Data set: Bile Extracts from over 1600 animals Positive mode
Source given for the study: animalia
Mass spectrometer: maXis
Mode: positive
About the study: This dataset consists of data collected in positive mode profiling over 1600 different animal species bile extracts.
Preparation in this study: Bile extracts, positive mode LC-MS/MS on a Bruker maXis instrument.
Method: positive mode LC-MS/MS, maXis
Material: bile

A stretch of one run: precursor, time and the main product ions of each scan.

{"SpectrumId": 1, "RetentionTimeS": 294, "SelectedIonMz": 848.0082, "ions": [[379.305, 5], [502.299, 5], [504.314, 76], [505.316, 21], [506.312, 9], [522.325, 48], [523.325, 20], [524.325, 5], [526.302, 9], [540.337, 14], [541.339, 6], [544.313, 9], [558.349, 5], [562.320, 25], [563.321, 9], [580.327, 100], [581.327, 35], [582.331, 14], [602.308, 4]]}

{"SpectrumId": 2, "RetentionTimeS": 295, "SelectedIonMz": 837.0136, "ions": [[355.261, 57], [356.266, 14], [373.273, 94], [374.276, 29], [375.275, 6], [391.280, 13], [426.319, 63], [427.322, 25], [429.259, 25], [430.263, 4], [431.275, 100], [432.280, 18], [449.289, 6], [504.314, 35], [505.317, 13], [522.325, 22], [523.327, 8], [540.334, 5], [817.586, 10], [818.589, 5]]}

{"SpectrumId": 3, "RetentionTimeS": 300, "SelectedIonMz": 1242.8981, "ions": [[355.261, 23], [356.265, 6], [373.272, 64], [374.275, 17], [391.283, 10], [426.320, 100], [427.323, 26], [431.275, 62], [432.280, 5], [449.287, 4], [799.573, 8], [817.582, 65], [818.585, 34], [819.590, 10], [834.608, 11], [835.613, 6], [839.565, 42], [840.569, 7], [855.532, 5]]}

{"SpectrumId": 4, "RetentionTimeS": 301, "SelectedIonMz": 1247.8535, "ions": [[355.262, 6], [373.273, 12], [374.277, 6], [426.320, 14], [427.322, 8], [431.275, 100], [432.279, 25], [433.283, 4], [449.286, 7], [817.583, 7], [818.586, 8], [839.564, 65], [840.568, 35], [841.573, 10]]}

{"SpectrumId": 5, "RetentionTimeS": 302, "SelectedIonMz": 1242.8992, "ions": [[355.262, 17], [356.266, 5], [373.272, 47], [374.277, 12], [391.282, 9], [426.320, 68], [427.324, 17], [431.275, 100], [432.279, 8], [449.284, 5], [799.572, 5], [817.582, 41], [818.584, 21], [819.590, 6], [834.608, 7], [839.563, 54], [840.566, 9]]}

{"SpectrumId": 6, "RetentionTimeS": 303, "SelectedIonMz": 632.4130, "ions": [[257.225, 5], [337.248, 5], [355.261, 100], [356.265, 26], [373.275, 30], [374.266, 6], [431.275, 35], [432.280, 6], [447.248, 10], [465.253, 33], [466.257, 8], [483.258, 9]]}

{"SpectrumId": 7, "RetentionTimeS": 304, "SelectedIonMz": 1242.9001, "ions": [[355.262, 22], [356.268, 6], [373.273, 65], [374.274, 15], [391.282, 12], [426.320, 94], [427.323, 26], [428.326, 5], [431.275, 100], [432.279, 9], [449.286, 6], [799.573, 6], [817.583, 49], [818.586, 27], [819.588, 9], [834.610, 7], [839.565, 50], [840.566, 8]]}

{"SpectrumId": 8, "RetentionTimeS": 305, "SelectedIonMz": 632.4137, "ions": [[337.251, 4], [355.261, 100], [356.262, 21], [357.267, 4], [373.272, 17], [374.276, 7], [431.278, 38], [432.280, 7], [447.248, 6], [465.250, 26], [466.256, 5], [483.264, 9]]}

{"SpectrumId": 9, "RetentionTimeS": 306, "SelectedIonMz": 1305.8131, "ions": [[431.276, 6], [489.234, 100], [490.238, 24], [491.233, 32], [492.236, 5], [839.562, 6], [840.567, 6], [861.548, 8], [862.549, 5], [897.523, 33], [898.529, 17], [899.521, 13], [900.524, 4]]}

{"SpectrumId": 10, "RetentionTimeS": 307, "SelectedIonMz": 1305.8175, "ions": [[431.274, 7], [487.302, 5], [489.234, 100], [490.237, 29], [491.231, 35], [492.236, 7], [839.568, 8], [840.562, 7], [861.546, 11], [862.549, 5], [897.522, 32], [898.528, 19], [899.525, 16], [900.524, 5]]}

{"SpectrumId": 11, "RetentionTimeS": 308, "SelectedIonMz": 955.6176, "ions": [[140.067, 10], [141.132, 5], [253.195, 7], [355.261, 62], [356.267, 13], [373.271, 52], [374.278, 17], [377.319, 18], [378.316, 6], [395.333, 65], [396.331, 20], [397.336, 4], [413.337, 100], [414.343, 30], [415.335, 9], [431.348, 35], [432.352, 12], [453.248, 5], [475.291, 14], [476.290, 5], [493.204, 4], [493.297, 48], [494.301, 14], [495.308, 5], [511.311, 58], [512.312, 14], [513.315, 6], [857.636, 4]]}

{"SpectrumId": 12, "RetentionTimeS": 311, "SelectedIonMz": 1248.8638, "ions": [[373.269, 5], [374.274, 4], [426.321, 9], [427.324, 6], [431.276, 100], [432.279, 27], [433.283, 5], [449.288, 9], [839.565, 39], [840.566, 23], [841.575, 6]]}

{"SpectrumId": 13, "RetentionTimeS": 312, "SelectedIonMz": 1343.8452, "ions": [[431.274, 44], [432.285, 9], [449.284, 4], [839.565, 100], [840.435, 4], [840.571, 46], [841.576, 14], [842.557, 4]]}

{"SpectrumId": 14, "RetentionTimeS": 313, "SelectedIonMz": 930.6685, "ions": [[132.101, 9], [337.250, 20], [338.254, 6], [468.345, 100], [469.349, 35], [470.353, 5], [486.354, 53], [487.356, 17], [504.366, 28], [505.366, 8], [522.379, 20], [523.378, 7]]}

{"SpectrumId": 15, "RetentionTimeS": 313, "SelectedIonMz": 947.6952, "ions": [[132.100, 4], [337.247, 10], [431.266, 6], [468.344, 76], [469.350, 27], [486.357, 59], [487.361, 23], [488.358, 4], [504.366, 39], [505.370, 15], [522.378, 83], [523.380, 25], [524.385, 5], [544.361, 100], [545.366, 4]]}

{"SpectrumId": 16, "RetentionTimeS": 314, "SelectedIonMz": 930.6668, "ions": [[132.101, 11], [319.246, 5], [337.250, 18], [338.256, 6], [431.276, 5], [468.344, 100], [469.349, 35], [470.341, 6], [486.356, 40], [487.352, 13], [504.366, 21], [505.370, 5], [522.372, 16], [523.378, 6]]}

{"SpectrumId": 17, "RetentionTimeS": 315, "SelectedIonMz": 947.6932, "ions": [[337.251, 14], [431.276, 32], [432.284, 9], [439.289, 18], [439.317, 32], [440.321, 8], [453.259, 5], [457.323, 19], [468.347, 76], [469.347, 29], [470.341, 6], [486.278, 10], [486.355, 56], [487.343, 17], [504.263, 6], [504.304, 10], [504.365, 48], [505.374, 31], [506.377, 7], [520.270, 8], [522.287, 8], [522.376, 93], [523.382, 40], [538.281, 15], [539.279, 7], [541.286, 7], [544.360, 100], [855.523, 5]]}

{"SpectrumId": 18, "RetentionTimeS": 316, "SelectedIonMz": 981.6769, "ions": [[166.086, 8], [337.250, 11], [502.330, 63], [503.332, 21], [504.336, 5], [520.341, 48], [521.344, 17], [538.350, 37], [539.351, 12], [556.362, 67], [557.365, 24], [558.369, 6], [578.343, 100], [579.340, 6]]}

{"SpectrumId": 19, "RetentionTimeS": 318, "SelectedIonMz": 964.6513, "ions": [[166.086, 22], [319.244, 5], [337.252, 25], [338.254, 7], [502.329, 100], [503.333, 37], [504.326, 8], [520.339, 53], [521.344, 16], [522.339, 4], [538.350, 21], [539.353, 8], [556.361, 23], [557.364, 9]]}

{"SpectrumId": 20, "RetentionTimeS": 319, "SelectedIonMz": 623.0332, "ions": [[287.946, 4], [289.943, 9], [290.928, 5], [291.936, 4], [311.949, 4], [331.955, 13], [333.953, 5], [351.961, 11], [353.955, 5], [373.961, 5], [393.970, 29], [395.961, 7], [413.974, 17], [415.977, 14], [455.986, 23], [457.983, 6], [475.992, 21], [477.987, 40], [478.990, 5], [540.007, 100], [541.010, 12], [558.017, 31], [623.031, 84]]}

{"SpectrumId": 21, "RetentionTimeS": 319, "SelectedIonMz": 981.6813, "ions": [[166.084, 11], [337.247, 17], [355.259, 5], [415.321, 5], [431.279, 6], [457.315, 5], [461.271, 9], [502.331, 75], [503.334, 36], [504.335, 7], [520.262, 7], [520.343, 62], [521.346, 23], [522.327, 7], [538.282, 9], [538.351, 48], [539.356, 17], [540.364, 5], [556.239, 7], [556.361, 100], [557.368, 36], [558.330, 5], [558.372, 13], [559.265, 20], [560.285, 6], [561.275, 4], [578.346, 73], [579.342, 5]]}

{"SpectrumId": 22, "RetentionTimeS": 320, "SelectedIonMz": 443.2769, "ions": [[119.082, 10], [159.105, 6], [173.125, 5], [175.154, 5], [203.156, 6], [211.124, 5], [225.164, 5], [283.187, 6], [288.215, 5], [443.275, 100]]}

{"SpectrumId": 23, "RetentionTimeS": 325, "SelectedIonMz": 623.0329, "ions": [[125.990, 4], [247.936, 4], [269.939, 6], [287.944, 5], [289.943, 9], [291.938, 5], [311.951, 4], [329.960, 5], [331.956, 11], [333.949, 6], [351.963, 9], [353.954, 5], [354.940, 5], [373.963, 4], [393.969, 24], [411.981, 4], [413.975, 12], [415.973, 14], [455.989, 24], [457.984, 7], [475.992, 24], [477.987, 36], [540.007, 100], [541.007, 13], [558.019, 37], [623.032, 100]]}

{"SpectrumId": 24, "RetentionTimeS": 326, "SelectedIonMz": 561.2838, "ions": [[142.938, 100], [144.934, 6], [441.333, 9], [561.281, 38]]}

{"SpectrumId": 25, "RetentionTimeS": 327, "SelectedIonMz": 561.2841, "ions": [[142.938, 100], [144.937, 5], [160.952, 5], [441.333, 8], [561.279, 28]]}

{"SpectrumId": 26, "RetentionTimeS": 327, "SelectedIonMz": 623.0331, "ions": [[269.936, 4], [287.950, 5], [290.927, 6], [291.940, 5], [311.945, 4], [329.956, 4], [331.957, 13], [332.939, 5], [351.960, 12], [373.962, 4], [393.972, 17], [413.975, 13], [415.973, 12], [455.986, 22], [457.983, 7], [475.995, 23], [477.989, 42], [478.987, 5], [540.006, 100], [541.008, 12], [558.018, 33], [559.012, 5], [623.032, 97]]}

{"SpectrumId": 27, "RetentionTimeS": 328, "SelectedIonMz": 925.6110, "ions": [[355.262, 100], [356.265, 24], [365.319, 20], [366.322, 4], [373.272, 77], [374.274, 19], [383.330, 65], [384.334, 17], [385.337, 5], [401.341, 25], [402.336, 13], [406.345, 6], [463.284, 29], [464.291, 12], [465.286, 5], [481.297, 44], [482.301, 13], [922.015, 10]]}

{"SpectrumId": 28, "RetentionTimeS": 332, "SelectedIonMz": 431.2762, "ions": [[119.087, 2], [135.084, 2], [145.105, 1], [174.066, 1], [183.068, 1], [195.104, 1], [227.179, 1], [237.207, 1], [294.185, 1], [356.261, 1], [359.341, 2], [360.206, 1], [389.365, 1], [392.195, 1], [413.259, 1], [419.159, 1], [429.262, 2], [431.273, 100]]}

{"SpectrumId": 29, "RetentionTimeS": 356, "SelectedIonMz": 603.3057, "ions": [[134.064, 4], [140.045, 5], [140.068, 11], [146.983, 5], [152.033, 10], [153.025, 5], [166.043, 7], [184.076, 5], [194.040, 14], [195.049, 4], [223.071, 9], [268.063, 44], [281.075, 100], [282.078, 18], [300.047, 6], [330.051, 13], [465.212, 4], [505.214, 4], [601.295, 5]]}

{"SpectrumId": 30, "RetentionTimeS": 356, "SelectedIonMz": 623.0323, "ions": [[204.977, 4], [247.937, 4], [269.941, 6], [289.944, 10], [290.925, 5], [291.935, 7], [329.957, 5], [331.955, 13], [333.954, 6], [351.962, 11], [353.959, 5], [371.973, 4], [393.967, 29], [413.976, 15], [415.968, 18], [416.955, 4], [455.985, 18], [457.987, 7], [475.996, 21], [476.986, 4], [477.990, 44], [478.980, 5], [487.341, 5], [540.005, 100], [541.005, 9], [558.016, 30], [559.025, 6], [623.032, 95]]}
